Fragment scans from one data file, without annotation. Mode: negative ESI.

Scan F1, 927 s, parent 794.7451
ProductMz | 598.7854 | 580.7765 | 562.7673 | 544.7530 | 526.7434 | 464.7897 | 442.8064 | 216.9297 | 198.9181 | 194.9464 | 176.9365 | 96.9696 | 90.9775 | 78.9583
INTENSITY | 62 | 54 | 32 | 97 | 100 | 58 | 22 | 18 | 32 | 24 | 24 | 91 | 15 | 17

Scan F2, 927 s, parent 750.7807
ProductMz | 456.8479 | 438.8364 | 420.8267 | 402.8113 | 336.8882 | 318.8771 | 216.9289 | 198.9177 | 194.9469 | 176.9363 | 96.9697 | 88.0954 | 77.9660 | 69.0808
INTENSITY | 100 | 46 | 44 | 6 | 8 | 12 | 24 | 11 | 35 | 20 | 47 | 5 | 4 | 5

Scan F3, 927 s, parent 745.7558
ProductMz | 637.1110 | 243.7999 | 239.9179 | 198.9184 | 176.9364 | 96.9696 | 79.0197 | 78.9587 | 65.9262 | 56.9023
INTENSITY | 13 | 12 | 11 | 22 | 44 | 100 | 12 | 12 | 9 | 11

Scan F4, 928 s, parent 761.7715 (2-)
ProductMz | 1270.3330 | 838.7079 | 740.7263 | 704.7064 | 686.6981 | 273.7453 | 216.9282 | 194.9468 | 176.9358 | 105.4297
INTENSITY | 12 | 62 | 39 | 34 | 36 | 9 | 11 | 100 | 52 | 8

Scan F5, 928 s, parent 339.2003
ProductMz | 339.2001 | 143.8746 | 99.0405 | 96.9694 | 91.9412 | 78.9586 | 72.0710 | 71.9827 | 61.9356 | 54.0470 | 52.0113
INTENSITY | 100 | 2 | 2 | 9 | 2 | 4 | 2 | 3 | 2 | 2 | 2

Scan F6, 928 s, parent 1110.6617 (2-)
ProductMz | 1938.5035 | 718.7459 | 620.7599 | 521.5421 | 453.3999 | 312.3620 | 243.8842 | 221.0728
INTENSITY | 20 | 100 | 17 | 17 | 15 | 12 | 11 | 12

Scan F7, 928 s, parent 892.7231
ProductMz | 598.7859 | 580.7739 | 544.7545 | 526.7485 | 464.7863 | 377.4102 | 216.9290 | 194.9458 | 176.9354 | 119.9516 | 110.9492 | 96.9695 | 78.9586 | 76.0084
INTENSITY | 87 | 69 | 100 | 26 | 19 | 17 | 16 | 22 | 19 | 17 | 17 | 26 | 20 | 13

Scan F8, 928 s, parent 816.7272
ProductMz | 597.4049 | 584.7497 | 566.7359 | 217.1055 | 216.9297 | 101.1220 | 96.9696 | 78.9588 | 75.0718 | 62.0629
INTENSITY | 22 | 29 | 46 | 19 | 36 | 19 | 100 | 28 | 16 | 17

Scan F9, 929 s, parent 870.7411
ProductMz | 776.7574 | 627.9131 | 576.8077 | 478.8266 | 460.8173 | 442.8087 | 216.9297 | 213.8550 | 200.9751 | 194.9469 | 176.9360 | 96.9697 | 90.9180 | 88.8839
INTENSITY | 25 | 26 | 82 | 47 | 97 | 80 | 31 | 23 | 22 | 100 | 38 | 47 | 20 | 24

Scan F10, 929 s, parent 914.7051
ProductMz | 700.7387 | 628.6942 | 602.7592 | 566.7374 | 389.8177 | 216.9281 | 198.9176 | 194.9463 | 175.1684 | 96.9695 | 80.0866
INTENSITY | 26 | 18 | 18 | 64 | 14 | 17 | 18 | 15 | 14 | 100 | 15

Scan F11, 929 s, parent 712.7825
ProductMz | 637.3235 | 603.5112 | 569.8623 | 332.2302 | 216.9282 | 194.9469 | 179.8942 | 176.9361 | 122.8857 | 121.9515 | 96.9698 | 78.9589 | 70.9654 | 52.9110
INTENSITY | 10 | 9 | 10 | 10 | 13 | 76 | 9 | 54 | 9 | 8 | 100 | 13 | 8 | 8

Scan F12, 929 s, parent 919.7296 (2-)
ProductMz | 1757.8302 | 1705.6628 | 1305.5703 | 958.6692 | 860.6949 | 576.8035 | 507.2989 | 335.0020 | 324.3366 | 309.2045 | 194.9642 | 194.9469 | 180.4995 | 176.9357
INTENSITY | 26 | 24 | 22 | 74 | 36 | 38 | 22 | 17 | 15 | 19 | 13 | 100 | 13 | 33

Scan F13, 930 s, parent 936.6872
ProductMz | 924.4832 | 686.7021 | 668.6847 | 650.6735 | 626.4883 | 323.8163 | 243.7961 | 161.8418 | 137.9093 | 131.0515 | 96.9696 | 78.9586
INTENSITY | 56 | 100 | 65 | 58 | 60 | 51 | 54 | 47 | 48 | 44 | 76 | 45

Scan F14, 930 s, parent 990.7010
ProductMz | 598.7887 | 593.2563 | 562.7713 | 544.7531 | 526.7441 | 442.2558 | 285.9525 | 240.9544 | 209.1556 | 198.9184 | 176.9367 | 130.1548 | 96.9696 | 78.9588
INTENSITY | 100 | 20 | 19 | 35 | 22 | 17 | 15 | 15 | 15 | 22 | 20 | 17 | 67 | 20

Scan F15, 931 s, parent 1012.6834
ProductMz | 718.7487 | 620.7661 | 584.7603 | 566.7401 | 475.1666 | 364.8265 | 208.7805 | 176.9375 | 144.9189 | 86.8977 | 82.9183 | 78.9584
INTENSITY | 98 | 100 | 98 | 86 | 76 | 86 | 81 | 72 | 83 | 61 | 86 | 100

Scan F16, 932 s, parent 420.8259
ProductMz | 402.8153 | 319.9058 | 271.3159 | 243.2852 | 93.1268 | 80.9650 | 61.9767
INTENSITY | 23 | 23 | 21 | 21 | 20 | 100 | 20

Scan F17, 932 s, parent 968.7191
ProductMz | 766.9373 | 631.0214 | 582.6725 | 576.8055 | 460.8174 | 194.9465 | 176.9365 | 167.1740 | 143.9860 | 100.1115 | 96.9693 | 79.0752
INTENSITY | 15 | 16 | 15 | 100 | 29 | 32 | 28 | 14 | 14 | 15 | 24 | 12

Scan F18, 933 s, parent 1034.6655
ProductMz | 740.7430 | 704.7147 | 699.3420 | 668.6874 | 612.5713 | 139.0330 | 96.9694 | 78.9586
INTENSITY | 55 | 63 | 58 | 88 | 61 | 61 | 100 | 70

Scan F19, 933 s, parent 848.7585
ProductMz | 589.5634 | 531.2119 | 509.0832 | 456.8466 | 438.8361 | 194.9469 | 176.9363 | 96.9694
INTENSITY | 20 | 24 | 23 | 92 | 41 | 100 | 37 | 29

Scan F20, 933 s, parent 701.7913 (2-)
ProductMz | 1291.5657 | 816.7224 | 718.7526 | 639.6661 | 620.7712 | 602.7598 | 578.4539 | 566.7431 | 336.8870 | 216.9293 | 195.7659 | 194.9468 | 176.9361 | 96.9696
INTENSITY | 14 | 22 | 74 | 11 | 20 | 21 | 10 | 11 | 11 | 11 | 9 | 100 | 67 | 79

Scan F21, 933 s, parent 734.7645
ProductMz | 619.8089 | 351.3454 | 233.2444 | 216.9279 | 198.9176 | 194.9462 | 176.9363 | 158.1219 | 96.9695 | 78.9585
INTENSITY | 13 | 15 | 12 | 16 | 15 | 27 | 48 | 13 | 100 | 15

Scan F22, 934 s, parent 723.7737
ProductMz | 605.7936 | 553.9603 | 448.0695 | 216.9288 | 194.9465 | 176.9360 | 142.0892 | 96.9697 | 78.9588 | 69.0041
INTENSITY | 9 | 9 | 11 | 15 | 55 | 49 | 8 | 100 | 13 | 7

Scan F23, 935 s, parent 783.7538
ProductMz | 505.9340 | 216.9278 | 194.9467 | 176.9362 | 155.1825 | 153.0262 | 96.9698 | 91.1278 | 78.9586 | 74.9137
INTENSITY | 15 | 23 | 53 | 32 | 12 | 12 | 100 | 15 | 27 | 15

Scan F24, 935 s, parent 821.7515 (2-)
ProductMz | 958.6680 | 860.6868 | 842.6872 | 806.6656 | 766.0312 | 762.7159 | 744.7006 | 543.4537 | 540.3867 | 459.9972 | 385.9537 | 216.9291 | 194.9464 | 176.9357
INTENSITY | 76 | 55 | 22 | 19 | 15 | 22 | 15 | 14 | 13 | 13 | 12 | 23 | 100 | 72

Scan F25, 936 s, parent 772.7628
ProductMz | 576.8077 | 558.7957 | 540.7866 | 522.7729 | 478.8307 | 460.8204 | 442.8079 | 424.7974 | 362.8405 | 216.9295 | 194.9468 | 176.9361 | 96.9695 | 78.9588
INTENSITY | 9 | 14 | 15 | 31 | 65 | 58 | 100 | 38 | 8 | 12 | 15 | 36 | 57 | 11

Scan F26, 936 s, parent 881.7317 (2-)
ProductMz | 1760.6211 | 1078.6257 | 980.6494 | 962.6395 | 864.6695 | 857.0380 | 752.0677 | 587.7925 | 578.7916 | 518.3036 | 335.4603 | 216.9292 | 194.9464 | 176.9361
INTENSITY | 27 | 39 | 35 | 31 | 32 | 27 | 23 | 26 | 29 | 24 | 22 | 29 | 100 | 42

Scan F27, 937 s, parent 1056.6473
ProductMz | 1043.5027 | 708.6827 | 514.6808 | 453.7685 | 279.2688 | 250.7219 | 120.0002 | 111.9431 | 78.9586
INTENSITY | 90 | 100 | 94 | 92 | 80 | 81 | 66 | 68 | 83

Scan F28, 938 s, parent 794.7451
ProductMz | 709.3481 | 580.7782 | 562.7643 | 544.7565 | 526.7452 | 482.7986 | 464.7845 | 442.8054 | 216.9282 | 198.9181 | 194.9476 | 176.9360 | 96.9697 | 78.9590
INTENSITY | 14 | 59 | 60 | 92 | 98 | 21 | 20 | 15 | 52 | 22 | 21 | 27 | 100 | 17

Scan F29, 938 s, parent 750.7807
ProductMz | 588.9620 | 488.9220 | 456.8468 | 438.8354 | 420.8261 | 402.8118 | 336.8853 | 318.8762 | 216.9288 | 194.9470 | 176.9360 | 113.9501 | 96.9696 | 53.9499
INTENSITY | 7 | 6 | 100 | 42 | 52 | 11 | 6 | 11 | 30 | 29 | 25 | 6 | 31 | 5

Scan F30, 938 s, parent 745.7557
ProductMz | 669.0698 | 543.7036 | 216.9287 | 198.9185 | 194.9465 | 96.9698 | 78.9590 | 67.9441 | 57.0605
INTENSITY | 16 | 15 | 21 | 22 | 13 | 100 | 14 | 10 | 12

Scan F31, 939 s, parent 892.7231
ProductMz | 729.1729 | 598.7903 | 580.7761 | 565.5092 | 562.7675 | 544.7567 | 344.3651 | 288.1455 | 216.9293 | 198.9174 | 194.9460 | 176.9366 | 96.9697 | 78.9585
INTENSITY | 23 | 96 | 100 | 25 | 82 | 81 | 23 | 24 | 24 | 25 | 40 | 42 | 84 | 34

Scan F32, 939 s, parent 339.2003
ProductMz | 339.2004 | 316.0546 | 302.8712 | 301.7870 | 214.9875 | 101.9003 | 96.9698
INTENSITY | 100 | 2 | 3 | 3 | 2 | 2 | 3

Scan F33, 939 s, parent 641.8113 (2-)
ProductMz | 696.7678 | 598.7878 | 580.7820 | 544.7573 | 533.3202 | 369.3197 | 314.9026 | 216.9283 | 194.9464 | 176.9360 | 173.9271 | 144.0695 | 141.9097 | 96.9696
INTENSITY | 38 | 74 | 19 | 16 | 10 | 9 | 9 | 11 | 100 | 48 | 9 | 9 | 9 | 68

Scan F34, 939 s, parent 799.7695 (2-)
ProductMz | 1435.3163 | 892.0143 | 816.7260 | 755.4395 | 718.7476 | 682.7211 | 393.0110 | 361.8290 | 313.9867 | 305.2144 | 194.9467 | 176.9358 | 159.7703 | 153.5491
INTENSITY | 24 | 20 | 73 | 19 | 94 | 26 | 17 | 14 | 13 | 17 | 100 | 32 | 11 | 12

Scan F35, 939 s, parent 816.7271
ProductMz | 776.5773 | 722.1292 | 584.7499 | 566.7384 | 548.7271 | 264.9818 | 240.9543 | 198.9173 | 96.9697 | 89.8988
INTENSITY | 31 | 28 | 37 | 85 | 49 | 28 | 25 | 32 | 100 | 24

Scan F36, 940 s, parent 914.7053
ProductMz | 620.7697 | 602.7626 | 584.7501 | 566.7335 | 548.7299 | 543.6758 | 402.0645 | 201.7883 | 194.9464 | 176.9368 | 149.0425 | 114.0430 | 96.9697
INTENSITY | 48 | 49 | 52 | 47 | 28 | 28 | 29 | 26 | 30 | 36 | 26 | 28 | 100

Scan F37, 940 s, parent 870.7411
ProductMz | 576.8040 | 478.8284 | 460.8174 | 442.8071 | 216.9290 | 194.9465 | 176.9359 | 96.9696
INTENSITY | 90 | 40 | 90 | 74 | 23 | 73 | 32 | 100

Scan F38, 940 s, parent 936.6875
ProductMz | 750.0093 | 704.7089 | 686.7062 | 668.6860 | 650.6796 | 197.7630 | 125.9790 | 96.9697 | 78.9592
INTENSITY | 29 | 100 | 36 | 37 | 38 | 28 | 22 | 29 | 28

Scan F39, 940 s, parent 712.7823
ProductMz | 705.6581 | 467.4408 | 382.0031 | 280.1647 | 216.9287 | 194.9466 | 176.9362 | 96.9695 | 90.9030 | 89.9189 | 50.9158
INTENSITY | 12 | 12 | 14 | 11 | 19 | 72 | 69 | 100 | 11 | 9 | 8

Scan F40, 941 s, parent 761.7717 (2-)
ProductMz | 1416.7478 | 838.7082 | 740.7307 | 704.7093 | 686.6951 | 296.5314 | 216.9289 | 197.7771 | 197.7588 | 194.9471 | 186.5775 | 176.9366 | 136.2625 | 135.4556
INTENSITY | 11 | 46 | 35 | 16 | 13 | 10 | 15 | 10 | 10 | 100 | 9 | 46 | 9 | 9

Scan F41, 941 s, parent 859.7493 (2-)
ProductMz | 1267.4810 | 936.6922 | 838.7044 | 740.7280 | 722.7173 | 704.7108 | 194.9465 | 176.9366
INTENSITY | 16 | 67 | 65 | 59 | 24 | 18 | 100 | 27

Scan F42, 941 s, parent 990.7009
ProductMz | 598.7881 | 562.7637 | 544.7564 | 446.4555 | 416.2575 | 216.9284 | 192.9568 | 176.9364 | 96.9698
INTENSITY | 100 | 66 | 36 | 19 | 20 | 26 | 19 | 25 | 38

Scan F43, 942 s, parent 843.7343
ProductMz | 727.4464 | 608.2068 | 301.0896 | 286.9425 | 260.7555 | 243.8712 | 216.9287 | 207.9637 | 198.9186 | 197.7718 | 197.2232 | 176.9361 | 96.9696
INTENSITY | 16 | 16 | 16 | 16 | 16 | 16 | 26 | 15 | 29 | 17 | 16 | 21 | 100

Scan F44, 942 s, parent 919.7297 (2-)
ProductMz | 1577.5049 | 958.6669 | 860.6904 | 844.3562 | 842.6826 | 806.6570 | 762.7159 | 666.2603 | 576.8033 | 406.0485 | 216.9286 | 194.9466 | 182.1164 | 176.9362
INTENSITY | 26 | 100 | 95 | 23 | 22 | 23 | 31 | 26 | 76 | 22 | 24 | 96 | 20 | 45

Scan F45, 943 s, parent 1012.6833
ProductMz | 718.7492 | 620.7682 | 340.8626 | 246.0553 | 168.0340 | 120.0576 | 96.9697
INTENSITY | 92 | 91 | 64 | 83 | 61 | 76 | 100

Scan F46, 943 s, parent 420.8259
ProductMz | 383.9268 | 276.2721 | 261.2554 | 250.7302 | 173.0493 | 169.1464 | 80.9650 | 71.9314 | 51.9600
INTENSITY | 19 | 21 | 19 | 19 | 18 | 24 | 100 | 17 | 15

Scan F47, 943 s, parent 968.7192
ProductMz | 869.2077 | 846.3134 | 576.8051 | 540.7908 | 478.8338 | 460.8171 | 425.8126 | 355.8969 | 194.9451 | 176.9356 | 96.9695 | 89.0933 | 67.0636
INTENSITY | 24 | 26 | 100 | 24 | 26 | 28 | 21 | 20 | 69 | 21 | 37 | 22 | 16

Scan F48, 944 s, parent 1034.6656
ProductMz | 740.7298 | 686.6974 | 668.6846 | 539.5534 | 216.9284 | 96.9698 | 78.9586
INTENSITY | 64 | 60 | 77 | 49 | 53 | 100 | 39

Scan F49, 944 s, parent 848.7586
ProductMz | 782.7944 | 456.8452 | 194.9466 | 176.9364 | 96.9697 | 82.0827
INTENSITY | 17 | 33 | 100 | 29 | 28 | 15

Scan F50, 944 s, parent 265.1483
ProductMz | 265.1483 | 96.9601
INTENSITY | 100 | 31

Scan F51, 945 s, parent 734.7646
ProductMz | 479.2013 | 459.2900 | 216.9289 | 215.1125 | 198.9181 | 190.2102 | 176.9364 | 96.9699 | 78.9589
INTENSITY | 12 | 13 | 24 | 12 | 15 | 15 | 49 | 100 | 17

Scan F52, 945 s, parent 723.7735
ProductMz | 507.9723 | 435.1259 | 250.9966 | 216.9284 | 194.9465 | 176.9359 | 116.8562 | 96.9697
INTENSITY | 9 | 10 | 9 | 14 | 49 | 48 | 8 | 100

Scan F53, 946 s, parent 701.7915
ProductMz | 325.8825 | 306.9389 | 222.9656 | 216.9284 | 194.9462 | 176.9366 | 96.9697 | 78.9590 | 62.9299
INTENSITY | 12 | 13 | 12 | 21 | 100 | 55 | 95 | 15 | 10

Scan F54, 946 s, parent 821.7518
ProductMz | 464.7296 | 428.3816 | 318.7227 | 265.0980 | 194.9468 | 176.9363 | 128.1411 | 127.0565 | 126.9156 | 96.9697 | 78.9015
INTENSITY | 27 | 26 | 29 | 28 | 59 | 100 | 28 | 23 | 28 | 100 | 24

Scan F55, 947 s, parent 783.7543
ProductMz | 685.9955 | 648.3502 | 430.8874 | 423.8923 | 333.8565 | 305.7848 | 216.9285 | 194.9464 | 176.9362 | 124.1441 | 96.9697 | 82.0341 | 78.9587
INTENSITY | 17 | 20 | 18 | 17 | 15 | 16 | 32 | 28 | 56 | 14 | 100 | 13 | 15

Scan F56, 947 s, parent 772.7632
ProductMz | 576.8049 | 558.7970 | 540.7875 | 522.7730 | 478.8283 | 460.8167 | 442.8080 | 424.7978 | 420.8228 | 340.8583 | 198.9184 | 194.9467 | 176.9359 | 96.9698
INTENSITY | 26 | 11 | 10 | 11 | 63 | 73 | 100 | 29 | 8 | 8 | 10 | 36 | 35 | 44

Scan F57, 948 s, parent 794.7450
ProductMz | 610.5615 | 580.7751 | 576.9428 | 562.7639 | 544.7535 | 526.7451 | 464.7874 | 259.2847 | 216.9285 | 198.9182 | 194.9469 | 176.9358 | 96.9693 | 78.9588
INTENSITY | 16 | 53 | 18 | 65 | 91 | 79 | 33 | 15 | 29 | 22 | 18 | 18 | 100 | 25

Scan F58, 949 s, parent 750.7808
ProductMz | 651.6484 | 543.2286 | 456.8472 | 439.8009 | 438.8363 | 420.8253 | 402.8133 | 336.8845 | 318.8757 | 216.9286 | 194.9466 | 176.9357 | 96.9697 | 87.8908
INTENSITY | 7 | 9 | 100 | 9 | 40 | 45 | 11 | 8 | 11 | 24 | 35 | 14 | 47 | 7

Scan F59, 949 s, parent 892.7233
ProductMz | 598.7891 | 580.7793 | 562.7660 | 544.7571 | 526.7436 | 464.7903 | 299.3449 | 216.9299 | 194.9459 | 176.9360 | 96.9696 | 78.9591 | 69.8867
INTENSITY | 100 | 21 | 18 | 65 | 30 | 24 | 15 | 22 | 27 | 19 | 56 | 22 | 13

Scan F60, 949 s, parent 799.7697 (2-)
ProductMz | 1022.5588 | 945.3412 | 840.0417 | 816.7307 | 718.7469 | 602.7640 | 598.7852 | 501.8922 | 395.8728 | 310.6303 | 255.9033 | 248.6048 | 194.9467 | 176.9362
INTENSITY | 18 | 16 | 17 | 100 | 57 | 17 | 15 | 14 | 12 | 14 | 13 | 12 | 95 | 28

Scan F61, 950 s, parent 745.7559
ProductMz | 216.9292 | 206.1854 | 198.9193 | 176.9369 | 133.9285 | 96.9696 | 66.9048
INTENSITY | 13 | 9 | 11 | 12 | 8 | 100 | 8

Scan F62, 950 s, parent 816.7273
ProductMz | 774.4879 | 735.8409 | 566.7416 | 464.7885 | 96.9698 | 86.0875 | 78.9584
INTENSITY | 25 | 26 | 100 | 27 | 97 | 23 | 25

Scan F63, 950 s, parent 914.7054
ProductMz | 646.6970 | 620.7700 | 602.7651 | 584.7427 | 566.7413 | 470.9541 | 445.1343 | 340.6507 | 176.9370 | 96.9695 | 78.9587
INTENSITY | 30 | 53 | 29 | 32 | 49 | 25 | 31 | 28 | 38 | 100 | 27

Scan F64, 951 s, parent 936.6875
ProductMz | 704.7122 | 686.7007 | 446.7499 | 96.9698 | 78.9589
INTENSITY | 52 | 100 | 47 | 93 | 43

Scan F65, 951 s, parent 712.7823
ProductMz | 645.4717 | 216.9286 | 194.9469 | 176.9359 | 164.8001 | 163.8311 | 96.9698 | 81.0494
INTENSITY | 12 | 14 | 67 | 85 | 10 | 10 | 100 | 14

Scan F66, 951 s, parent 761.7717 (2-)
ProductMz | 1220.1425 | 838.7082 | 740.7330 | 722.7212 | 704.7143 | 686.6993 | 500.8427 | 275.9180 | 194.9469 | 176.9358 | 126.2711 | 124.0080 | 115.4787
INTENSITY | 15 | 76 | 20 | 41 | 49 | 43 | 13 | 10 | 100 | 88 | 10 | 11 | 14

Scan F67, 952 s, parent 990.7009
ProductMz | 764.2405 | 696.7717 | 598.7852 | 580.7805 | 562.7620 | 544.7566 | 526.7429 | 318.0089 | 194.9476 | 176.9359 | 136.1421 | 96.9698 | 90.8609 | 78.9591
INTENSITY | 22 | 40 | 100 | 35 | 33 | 78 | 21 | 22 | 39 | 36 | 20 | 69 | 26 | 21

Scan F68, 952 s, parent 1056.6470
ProductMz | 952.0463 | 860.8331 | 780.6734 | 653.9768 | 608.0253 | 587.4046 | 366.7019 | 351.1933 | 317.2841 | 280.2201 | 230.2090 | 207.2262 | 103.9177 | 96.9694
INTENSITY | 100 | 90 | 89 | 76 | 88 | 98 | 78 | 83 | 74 | 78 | 83 | 75 | 79 | 79

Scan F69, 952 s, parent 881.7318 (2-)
ProductMz | 1745.1887 | 1677.1511 | 1676.5792 | 980.6565 | 864.6534 | 862.1959 | 846.6526 | 757.3909 | 587.7932 | 466.2268 | 264.9330 | 216.9284 | 194.9465 | 176.9356
INTENSITY | 34 | 29 | 30 | 55 | 49 | 32 | 33 | 30 | 51 | 24 | 22 | 41 | 100 | 26

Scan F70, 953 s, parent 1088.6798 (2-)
ProductMz | 1193.7501 | 1178.4337 | 999.6307 | 973.4441 | 937.7562 | 696.7657 | 647.7845 | 598.7888 | 580.7774 | 562.7636 | 544.7618 | 472.8812 | 438.7432 | 305.6297
INTENSITY | 15 | 14 | 13 | 13 | 15 | 100 | 38 | 52 | 19 | 19 | 16 | 16 | 12 | 12

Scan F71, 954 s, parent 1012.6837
ProductMz | 718.7506 | 682.7350 | 584.7527 | 566.7418 | 216.7472 | 199.8128 | 96.9695 | 87.8850
INTENSITY | 87 | 61 | 100 | 63 | 51 | 56 | 94 | 56

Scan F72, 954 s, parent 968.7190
ProductMz | 946.9394 | 576.8073 | 426.1435 | 223.7977 | 212.9299 | 194.9470 | 156.1904 | 91.0374 | 79.1059
INTENSITY | 31 | 94 | 27 | 22 | 22 | 100 | 25 | 22 | 21

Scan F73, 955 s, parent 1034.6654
ProductMz | 668.6929 | 507.4742 | 358.1999 | 253.8769 | 96.9699
INTENSITY | 100 | 61 | 58 | 63 | 53

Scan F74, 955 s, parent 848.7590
ProductMz | 656.5703 | 510.1704 | 469.2377 | 465.9215 | 456.8452 | 438.8346 | 405.7835 | 340.7478 | 336.8878 | 295.0341 | 194.9468 | 176.9360 | 96.9692
INTENSITY | 16 | 21 | 16 | 14 | 100 | 23 | 17 | 14 | 18 | 16 | 83 | 34 | 27

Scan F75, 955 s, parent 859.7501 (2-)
ProductMz | 963.7509 | 936.6872 | 838.7109 | 799.3416 | 740.7353 | 728.1184 | 722.7272 | 695.4010 | 542.9257 | 309.8474 | 194.9468 | 176.9359 | 150.0770 | 145.9126
INTENSITY | 17 | 55 | 89 | 19 | 63 | 17 | 22 | 19 | 16 | 14 | 100 | 63 | 10 | 9

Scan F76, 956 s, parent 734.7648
ProductMz | 515.8145 | 506.4262 | 282.7123 | 198.9178 | 194.9467 | 176.9369 | 96.9698 | 78.9588 | 70.0964 | 64.9663
INTENSITY | 9 | 9 | 11 | 12 | 15 | 19 | 100 | 17 | 10 | 8

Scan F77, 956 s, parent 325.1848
ProductMz | 325.1847 | 229.1483 | 183.0119 | 160.0236 | 78.0345 | 52.9576
INTENSITY | 100 | 1 | 1 | 1 | 1 | 1

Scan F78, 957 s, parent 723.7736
ProductMz | 630.2770 | 321.7552 | 268.7684 | 264.1237 | 216.9281 | 198.9180 | 194.9464 | 176.9362 | 96.9696 | 78.9587
INTENSITY | 13 | 15 | 14 | 14 | 17 | 15 | 66 | 73 | 100 | 15

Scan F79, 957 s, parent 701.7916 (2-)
ProductMz | 745.7811 | 718.7458 | 682.7338 | 662.2110 | 620.7656 | 602.7569 | 584.7507 | 434.8760 | 355.6238 | 314.7746 | 216.9279 | 194.9464 | 176.9364 | 96.9697
INTENSITY | 10 | 64 | 11 | 10 | 39 | 18 | 18 | 11 | 9 | 10 | 14 | 100 | 81 | 72

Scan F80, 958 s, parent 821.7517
ProductMz | 502.5754 | 480.0031 | 284.0497 | 273.9471 | 262.1800 | 260.8277 | 257.9476 | 230.9688 | 216.7525 | 194.9468 | 176.9359 | 96.9696
INTENSITY | 13 | 16 | 12 | 14 | 14 | 13 | 13 | 14 | 15 | 89 | 29 | 100

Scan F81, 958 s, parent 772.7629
ProductMz | 576.8089 | 558.7936 | 522.7746 | 478.8297 | 460.8173 | 442.8095 | 424.7973 | 318.8797 | 216.9286 | 198.9183 | 194.9466 | 176.9360 | 96.9698 | 78.9586
INTENSITY | 17 | 12 | 17 | 87 | 94 | 100 | 30 | 10 | 12 | 13 | 45 | 17 | 55 | 11

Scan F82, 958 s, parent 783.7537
ProductMz | 645.4320 | 510.3125 | 471.9434 | 364.2429 | 223.2371 | 216.9282 | 198.9184 | 194.9467 | 179.2028 | 176.9354 | 96.9697 | 95.0090
INTENSITY | 16 | 16 | 17 | 16 | 14 | 33 | 35 | 71 | 16 | 60 | 100 | 14

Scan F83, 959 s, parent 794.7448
ProductMz | 598.7865 | 580.7827 | 562.7672 | 544.7570 | 526.7465 | 482.8008 | 464.7874 | 442.8096 | 216.9290 | 198.9177 | 194.9469 | 176.9358 | 96.9696 | 78.9589
INTENSITY | 24 | 30 | 67 | 82 | 100 | 19 | 64 | 26 | 22 | 21 | 15 | 34 | 74 | 18

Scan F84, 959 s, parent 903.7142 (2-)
ProductMz | 1783.3286 | 1648.8505 | 984.6309 | 819.4321 | 555.9390 | 360.6952 | 324.1640 | 255.0917 | 248.1564 | 216.9284 | 198.9179 | 194.9476 | 176.9357 | 164.9560
INTENSITY | 65 | 67 | 62 | 59 | 55 | 54 | 59 | 60 | 47 | 100 | 53 | 48 | 53 | 45

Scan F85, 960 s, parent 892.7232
ProductMz | 783.6288 | 598.7874 | 580.7787 | 562.7674 | 544.7559 | 464.7895 | 255.9442 | 216.9286 | 198.9185 | 176.9365 | 96.9696 | 87.0824
INTENSITY | 21 | 99 | 81 | 35 | 96 | 19 | 19 | 28 | 20 | 21 | 100 | 14

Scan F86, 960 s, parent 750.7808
ProductMz | 459.3072 | 456.8475 | 438.8357 | 420.8269 | 402.8183 | 393.7984 | 318.8768 | 304.0726 | 216.9288 | 194.9468 | 176.9365 | 96.9696 | 78.9593
INTENSITY | 7 | 100 | 52 | 62 | 14 | 8 | 13 | 7 | 35 | 32 | 31 | 44 | 5

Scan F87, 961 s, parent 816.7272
ProductMz | 742.2040 | 602.7616 | 584.7495 | 566.7396 | 495.2960 | 403.4002 | 395.0938 | 312.6677 | 272.9370 | 224.2694 | 216.9294 | 120.0229 | 96.9697 | 78.9588
INTENSITY | 30 | 38 | 99 | 100 | 31 | 33 | 32 | 33 | 27 | 29 | 37 | 29 | 62 | 58

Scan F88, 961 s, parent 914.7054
ProductMz | 620.7648 | 602.7686 | 596.1643 | 566.7404 | 548.7298 | 457.3560 | 194.9453 | 109.8573 | 96.9694
INTENSITY | 58 | 31 | 20 | 100 | 24 | 25 | 23 | 20 | 48

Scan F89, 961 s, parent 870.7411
ProductMz | 576.8085 | 478.8280 | 460.8175 | 442.8132 | 216.9277 | 194.9476 | 176.9355 | 139.1628 | 96.9698 | 90.8626 | 78.9588
INTENSITY | 37 | 80 | 83 | 53 | 23 | 76 | 31 | 16 | 100 | 19 | 19

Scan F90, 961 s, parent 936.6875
ProductMz | 822.2168 | 777.4594 | 732.5502 | 722.7125 | 668.6880 | 632.3218 | 565.8595 | 533.9975 | 389.3864 | 224.9740 | 136.9563 | 105.8687 | 96.9695
INTENSITY | 26 | 29 | 33 | 42 | 48 | 25 | 25 | 25 | 26 | 23 | 22 | 23 | 100

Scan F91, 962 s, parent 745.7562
ProductMz | 216.9282 | 198.9180 | 185.0234 | 180.2148 | 176.9362 | 96.9697 | 88.0524
INTENSITY | 42 | 19 | 10 | 9 | 17 | 100 | 9

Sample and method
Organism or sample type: Homo sapiens
MS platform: Thermo Q Exactive Orbitrap
Strain: LNCaP AI
Material: LNCaP AI cells
Method: negative polarity, reversed-phase C18
Extract: butanol-methanol (1:1)
Sample: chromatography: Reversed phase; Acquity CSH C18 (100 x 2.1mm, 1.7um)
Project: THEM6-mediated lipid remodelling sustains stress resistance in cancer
